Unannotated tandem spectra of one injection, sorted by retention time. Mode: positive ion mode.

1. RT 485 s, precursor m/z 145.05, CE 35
144.74, 100 | 135.01, 1 | 131.87, 1

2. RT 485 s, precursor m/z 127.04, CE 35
126.72, 100

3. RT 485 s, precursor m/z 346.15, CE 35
345.76, 100 | 328.69, 3 | 327.94, 2 | 232.64, 2 | 179.67, 2 | 292.69, 2 | 274.70, 1

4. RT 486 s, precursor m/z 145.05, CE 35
144.73, 100

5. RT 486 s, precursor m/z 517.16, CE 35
324.43, 100 | 162.67, 65 | 306.75, 4

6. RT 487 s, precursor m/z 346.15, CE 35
345.77, 100 | 328.68, 4 | 232.63, 2 | 179.69, 2 | 274.65, 1 | 292.67, 1 | 328.01, 1

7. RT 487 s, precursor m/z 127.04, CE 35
126.74, 100 | 125.12, 1

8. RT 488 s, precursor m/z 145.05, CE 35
102.93, 100

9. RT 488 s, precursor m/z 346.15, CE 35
328.70, 100 | 179.77, 66 | 274.75, 51 | 232.74, 48 | 292.61, 46 | 327.94, 18

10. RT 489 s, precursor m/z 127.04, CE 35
126.74, 100

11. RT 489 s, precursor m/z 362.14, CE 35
361.76, 100 | 344.55, 8 | 182.66, 5 | 248.65, 2 | 179.74, 2 | 308.65, 2 | 290.72, 2

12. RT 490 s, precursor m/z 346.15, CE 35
345.79, 100 | 328.74, 3 | 292.72, 2 | 232.68, 2 | 179.74, 2 | 274.62, 1 | 328.12, 1

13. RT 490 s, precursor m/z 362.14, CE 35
361.77, 100 | 344.55, 8 | 182.70, 5 | 248.74, 3 | 308.74, 2 | 179.77, 2 | 199.80, 1 | 290.92, 1 | 326.76, 1 | 164.80, 1

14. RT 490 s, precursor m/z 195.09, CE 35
152.82, 100 | 174.89, 45

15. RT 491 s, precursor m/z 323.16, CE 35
322.80, 100 | 304.73, 1

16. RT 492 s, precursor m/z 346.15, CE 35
345.78, 100 | 328.55, 5 | 232.79, 2 | 292.64, 2 | 179.78, 2 | 274.85, 1

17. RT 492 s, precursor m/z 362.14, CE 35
361.77, 100 | 344.64, 6 | 182.58, 5 | 248.64, 3 | 308.70, 2 | 179.70, 1 | 343.98, 1 | 290.69, 1 | 326.74, 1

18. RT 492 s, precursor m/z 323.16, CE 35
322.78, 100 | 304.79, 1

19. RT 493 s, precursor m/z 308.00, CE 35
307.63, 100 | 290.76, 1 | 271.12, 1 | 179.90, 1 | 249.74, 1 | 248.94, 1 | 267.13, 1 | 304.14, 1 | 277.74, 1 | 226.80, 1 | 247.85, 1 | 259.16, 1 | 254.82, 1 | 233.81, 1

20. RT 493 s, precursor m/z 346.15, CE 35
328.76, 100 | 232.75, 62 | 292.62, 59 | 274.75, 56 | 328.03, 43 | 179.77, 43

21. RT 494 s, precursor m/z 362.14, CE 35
344.64, 100 | 182.68, 77 | 248.67, 47 | 308.69, 42 | 179.75, 31 | 343.91, 22 | 164.81, 15 | 290.92, 15

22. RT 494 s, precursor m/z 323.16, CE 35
322.77, 100

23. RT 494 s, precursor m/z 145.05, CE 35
144.66, 100

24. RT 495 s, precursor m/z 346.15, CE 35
345.80, 100 | 328.72, 4 | 179.73, 2 | 274.68, 2 | 292.67, 1 | 232.59, 1 | 327.83, 1

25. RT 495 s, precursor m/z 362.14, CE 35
361.76, 100 | 344.71, 6 | 182.69, 5 | 248.69, 3 | 308.81, 2 | 179.67, 2 | 290.74, 1 | 344.05, 1

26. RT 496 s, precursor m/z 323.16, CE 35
322.76, 100

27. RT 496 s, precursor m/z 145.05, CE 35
135.01, 100

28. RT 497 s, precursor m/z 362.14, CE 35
344.71, 100 | 182.62, 89 | 248.71, 49 | 308.65, 34 | 344.05, 28 | 179.67, 25 | 290.72, 20 | 164.71, 18

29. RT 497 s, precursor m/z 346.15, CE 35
345.76, 100 | 328.64, 5 | 232.67, 2 | 179.73, 2 | 274.69, 2 | 292.84, 1 | 327.83, 1 | 183.79, 1 | 292.22, 1

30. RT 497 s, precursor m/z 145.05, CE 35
144.61, 100

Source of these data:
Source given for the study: Solanum lycopersicum
Instrument: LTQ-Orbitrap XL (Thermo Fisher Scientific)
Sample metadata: dev stage: stage 4 fruit; ecotype: Micro-Tom; organism: Solanum lycopersicum
Data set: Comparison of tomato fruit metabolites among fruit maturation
